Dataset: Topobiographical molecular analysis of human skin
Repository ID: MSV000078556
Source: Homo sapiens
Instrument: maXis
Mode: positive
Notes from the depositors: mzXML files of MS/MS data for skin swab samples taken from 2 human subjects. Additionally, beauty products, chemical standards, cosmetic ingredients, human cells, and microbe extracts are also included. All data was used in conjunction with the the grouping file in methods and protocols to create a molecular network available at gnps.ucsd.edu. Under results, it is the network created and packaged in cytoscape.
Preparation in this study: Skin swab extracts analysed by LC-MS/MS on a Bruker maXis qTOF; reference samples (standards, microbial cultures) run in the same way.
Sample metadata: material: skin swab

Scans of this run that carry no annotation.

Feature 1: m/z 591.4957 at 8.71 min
strong (>30%): 173.1545 582.9442 583.4532 587.9116 588.4140 588.9183
medium (5-30%): 115.1107 117.0888 231.1931 233.0484 233.1733 341.7742 347.2729 463.3652 481.3678 568.9344 569.4346 579.4015 579.9011 580.3995 582.8749 583.9467 584.4517 589.4039 589.5786 589.9140

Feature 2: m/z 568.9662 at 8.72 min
strong (>30%): 115.1120 173.1536 231.1953 269.7188
medium (5-30%): 117.0908 174.1577 175.1331 214.1556 232.1955 233.1749 241.2000 243.1761 251.1844 270.2210 272.1970 289.2378 291.2186 298.7404 299.2403 301.2200 301.7200 327.7617 328.2638 330.2393 347.2781 356.7812 385.8042 405.3223
weak (<5%): 101.0966 185.1345 250.2023 272.6964 349.2601 357.2838 443.8465

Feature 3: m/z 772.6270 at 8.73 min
strong (>30%): 173.1525 231.1942 233.1743 289.2377
medium (5-30%): 115.1121 117.0891 133.0853 158.1199 174.1598 175.1328 192.1660 232.2026 269.7165 272.1920 294.8594 298.7345 301.2157 328.2644 336.7716 340.9034 357.2689 364.3118 367.2777 388.2427 389.2658 397.7926 405.3159 414.8151 533.4370 582.4025 600.4393 677.4995 733.4290 739.7963 745.2300 763.5845

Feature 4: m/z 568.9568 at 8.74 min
strong (>30%): 117.0910 173.1536 231.1958 269.7186
medium (5-30%): 115.1115 159.1367 174.1573 175.1329 176.1378 212.1818 214.1556 233.1746 241.2008 243.1757 270.2204 272.1951 289.2385 290.2299 291.2147 298.7403 299.2426 301.2130 311.2253 327.7627 328.2592 330.2386 347.2782 348.2881 385.8045 405.3205 407.2976 414.8273 463.3698 464.3632

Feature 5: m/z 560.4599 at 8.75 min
strong (>30%): 115.1113 117.0910 173.1534 175.1328 231.1947 233.1735 349.2600
medium (5-30%): 102.0608 115.0775 118.0937 135.0999 174.1574 176.1392 220.0686 234.1787 243.1754 262.1943 289.2385 290.2259 291.2128 292.2161 307.2397 321.2375 348.7860 407.2986 408.3006 425.3104 465.3495 483.3449 492.8448 503.8739 523.3808 541.4203 545.8612 557.9003 558.3961

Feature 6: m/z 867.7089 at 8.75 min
strong (>30%): 115.1138 173.1535 231.1993 329.2484 349.2578 581.3891 614.8828 619.3723 860.1387
medium (5-30%): 117.0911 118.0929 175.1311 233.1743 243.1692 281.1820 330.9994 371.2448 424.3305 438.3387 462.7494 589.9196 663.8639 710.4919 785.5644 793.5278 831.4779 859.6315 863.5532

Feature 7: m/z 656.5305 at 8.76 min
strong (>30%): 129.0953 233.1734 457.0237 521.8063 582.4397 583.4005 647.9765 648.4768 653.9127 653.9666 654.4428
medium (5-30%): 157.1179 157.1416 173.1566 261.7086 269.1844 299.1583 309.2280 349.2170 376.1981 437.1908 481.2180 541.2910 561.3825 582.9004 611.4271 614.7647 633.9249 651.4645 654.5489 654.5936

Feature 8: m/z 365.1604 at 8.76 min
strong (>30%): 141.1184 207.0052 227.1741 243.0912 363.1634

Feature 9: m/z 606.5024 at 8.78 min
strong (>30%): 117.0913 173.1532 328.2614 597.9530 598.4595 598.9574
medium (5-30%): 115.1110 117.0646 174.1609 177.0951 185.1376 203.1615 243.1754 269.7198 282.2765 284.2742 289.1589 291.2113 301.2266 307.7487 327.7610 328.1300 328.7426 346.9097 362.1826 405.3273 421.2467 539.7376 569.4283 582.4106 592.0026 600.4263 601.4403 603.4006

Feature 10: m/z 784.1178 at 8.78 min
strong (>30%): 780.5953 781.0978 781.5963
medium (5-30%): 115.1119 117.0906 173.1530 175.1324 231.1952 233.1763 773.0908 782.1002 782.5975
weak (<5%): 115.0737 174.1563 429.2837 772.5964

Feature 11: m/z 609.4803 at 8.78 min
strong (>30%): 597.9568 598.9612 606.4685 606.9711 607.4724
medium (5-30%): 97.1012 116.1136 117.0861 117.1227 134.1127 173.1546 175.1387 185.1349 231.1890 233.1731 241.1969 243.1816 269.7195 269.8645 272.1924 298.7425 330.2438 359.2599 410.0758 485.3656 596.9082 597.3843 598.4554 598.8333 599.4513 600.4199 601.4299 602.3609 606.3736 607.0543 607.9656

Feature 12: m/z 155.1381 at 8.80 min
strong (>30%): 112.0876 115.9644
medium (5-30%): 85.0776 93.9726 96.0637 109.0995 110.0172 110.0713 110.0965 116.9721 125.9610 137.9701 139.9893

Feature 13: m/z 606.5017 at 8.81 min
strong (>30%): 115.1115 173.1536 597.9550 598.4571 598.9584 599.4707 600.4326
medium (5-30%): 117.0906 174.1559 175.1322 231.1969 233.1762 241.2036 269.7163 270.2245 289.2365 298.7409 327.7612 328.2670 330.2388 357.2808 405.3205 407.2964 485.3444 488.3308 570.4579 599.9542 600.9315 601.4360

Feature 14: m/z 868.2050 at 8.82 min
strong (>30%): 115.1106 117.0913 173.1542 174.1553 175.1340 231.1983 503.3536 784.6364 786.0433 786.5479 853.5967
medium (5-30%): 159.1391 206.1420 214.1918 265.9613 270.2159 276.9043 305.9932 381.8449 407.7879 445.3131 478.1607 482.3627 582.8902 642.4675 657.4960 698.4181 785.5579 787.0557 809.7219 826.9831 864.7098 865.1023 865.5635 866.5406

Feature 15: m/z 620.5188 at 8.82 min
strong (>30%): 115.1067 117.0883 157.1190 173.1501 184.0570 217.0821 248.9541 271.1318 277.6988 289.8489 299.2490 338.7192 351.8595 366.1585 370.7954 392.7964 447.9434 452.9182 471.3250 481.9025 539.2525 600.4327 609.9132 611.9874 612.4703 616.9368 617.4420 617.9279 618.4124 618.4695

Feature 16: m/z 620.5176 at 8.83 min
strong (>30%): 115.1131 173.1542 192.9414 226.9612 231.1950 232.2058 233.1763 269.8599 278.2292 289.1419 301.2231 311.1235 362.8563 447.2831 449.3416 451.8400 572.7492 598.4489 609.9477 611.9684 612.4750 616.9318 617.4394 617.9293 618.1653 618.5856

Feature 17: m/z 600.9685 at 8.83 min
strong (>30%): 115.1120 173.1536 231.1948 233.1737 269.7196 270.2179 597.9543 598.4529 598.9629 599.4564
medium (5-30%): 115.0747 117.0908 159.1391 174.1567 214.1574 232.1975 241.1998 243.1746 272.2015 272.6964 289.2384 290.2378 291.2186 298.7445 299.2449 301.2168 327.7642 328.2609 330.2491 347.2722 405.3223 429.2931 463.3580 465.3432 480.3917 485.3470

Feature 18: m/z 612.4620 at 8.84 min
strong (>30%): 608.9464 609.4489 609.9498 610.4531
medium (5-30%): 115.1120 173.1548 231.1947 243.1771 272.1987 600.4328 600.9349 601.4387 610.9532
weak (<5%): 174.1557 185.1316 214.1539 369.2643 429.2842

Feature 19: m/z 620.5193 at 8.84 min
strong (>30%): 173.1530 231.1944 611.9702 612.4739 612.9768 613.4780 616.9337 617.4393 617.9337
medium (5-30%): 115.1101 270.6998 303.8961 322.9035 384.9435 400.7882 441.2945 449.9948 458.3714 463.3651 598.4586 599.4683 608.9105 613.9706 617.1055 618.2145 618.4344

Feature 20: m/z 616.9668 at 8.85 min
strong (>30%): 109.0932 115.1123 117.0898 173.1545 175.1320 207.0965 327.7589 354.2690 370.7954 597.9571 605.9424 610.4238 611.9739 612.4767 612.9392 613.4336 613.9356 614.4659
medium (5-30%): 272.2000 328.2703 365.1382 371.3047 395.3064 444.3444 598.4587 613.6750

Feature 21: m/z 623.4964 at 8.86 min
strong (>30%): 620.4834 620.9869 621.4855
medium (5-30%): 173.1549 231.1899 298.7368 598.4561 611.9778 612.4722 612.9700 619.9142 620.4103 621.1010 621.9908
weak (<5%): 117.0876 231.1617 233.1780 241.1642 272.7119 289.2436 291.2147 348.7672 365.1375 457.0273 571.3652 597.9474 613.9868

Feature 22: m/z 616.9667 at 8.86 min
strong (>30%): 115.1120 117.0902 173.1529 608.4183 608.9223 609.4194 611.9738 612.4742 613.4271 614.4401
medium (5-30%): 173.1065 233.1712 249.0667 291.2195 309.7056 327.7602 339.2239 365.1315 367.2469 463.2076 612.0500 613.9301 614.4819

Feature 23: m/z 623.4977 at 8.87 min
strong (>30%): 620.4826 620.9828 621.4841
medium (5-30%): 231.1941 611.9720 612.4739 619.9124 620.4107 621.9848
weak (<5%): 115.1096 173.1535 174.1563 598.4564 601.4329 612.9755 617.4724

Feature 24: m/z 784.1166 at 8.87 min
strong (>30%): 780.5935 781.0975 781.5957
medium (5-30%): 115.1101 117.0904 173.1530 782.0959 782.5975
weak (<5%): 174.1600 175.1322 231.1924 233.1736 289.2340 369.2571 772.0910 781.6758

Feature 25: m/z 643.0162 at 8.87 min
strong (>30%): 611.4161 611.9200
medium (5-30%): 115.1129 117.0902 118.0905 173.1544 231.1916 250.9056 277.9225 309.2741 313.1813 335.8853 345.1967 365.1315 369.2651 385.1810 385.2396 396.7659 408.9042 412.7890 526.1922 561.3810 564.3574 573.8907 597.9746 598.4496 598.9683 603.4044 612.4267 612.9258 633.9611 640.4028 640.4503 640.5027 640.9092 641.4767

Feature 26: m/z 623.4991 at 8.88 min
strong (>30%): 620.4830 620.9868 621.4864
medium (5-30%): 115.1122 117.0899 173.1546 231.1966 597.9588 611.9700 612.4705 619.9114 620.4133 621.9894
weak (<5%): 233.1728 269.7202 289.2355 612.9722 620.3121 620.9171

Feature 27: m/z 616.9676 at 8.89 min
strong (>30%): 115.1108 117.0907 173.1546 174.1562 231.1936 347.2791 356.7804 501.3192 559.3600 597.9602 598.4611 608.4176 608.9166 609.4174 609.9161 611.9715 612.4745 612.9323 613.4287 613.9385 614.4261

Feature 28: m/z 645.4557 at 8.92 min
strong (>30%): 611.4219
medium (5-30%): 109.0953 173.1496 177.0844 233.1799 236.8978 299.1802 299.2043 309.2220 337.2644 350.1944 366.2840 394.4452 407.7758 440.0591 463.3609 501.8895 509.8669 541.3320 574.7634 575.4214 598.4534 610.9348 611.5148 611.9218 612.4291 612.9183 625.9150 639.4775 640.4935 642.4171 642.4932 642.9803 643.4811 643.9476 645.4612

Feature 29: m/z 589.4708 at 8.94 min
strong (>30%): 115.1118 117.0901 173.1543 175.1315 231.1952 233.1744 291.2160
medium (5-30%): 115.0725 116.1178 173.1146 174.1590 176.1351 177.1347 203.1654 210.1779 214.1511 232.1972 234.1784 271.2006 289.2424 319.2497 349.2559 359.7687 407.2979 408.3020 444.8350 465.3488 474.3340 483.3537 523.3812 541.3922 581.4214 586.4241 586.7642 587.4297 587.4784

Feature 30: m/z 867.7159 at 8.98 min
strong (>30%): 115.1100 117.0899 173.1543 174.1568 175.1348 231.1946 289.2316 291.2077 311.2120 367.2739 371.2434 480.4021
medium (5-30%): 97.0992 99.0959 116.1178 118.0950 163.0782 215.1676 233.1792 293.8873 298.7367 349.2722 357.0322 369.2693 527.8587 546.3857 612.0408 654.4966 656.5276 784.0681 786.5976 820.6772 823.8812 865.2942
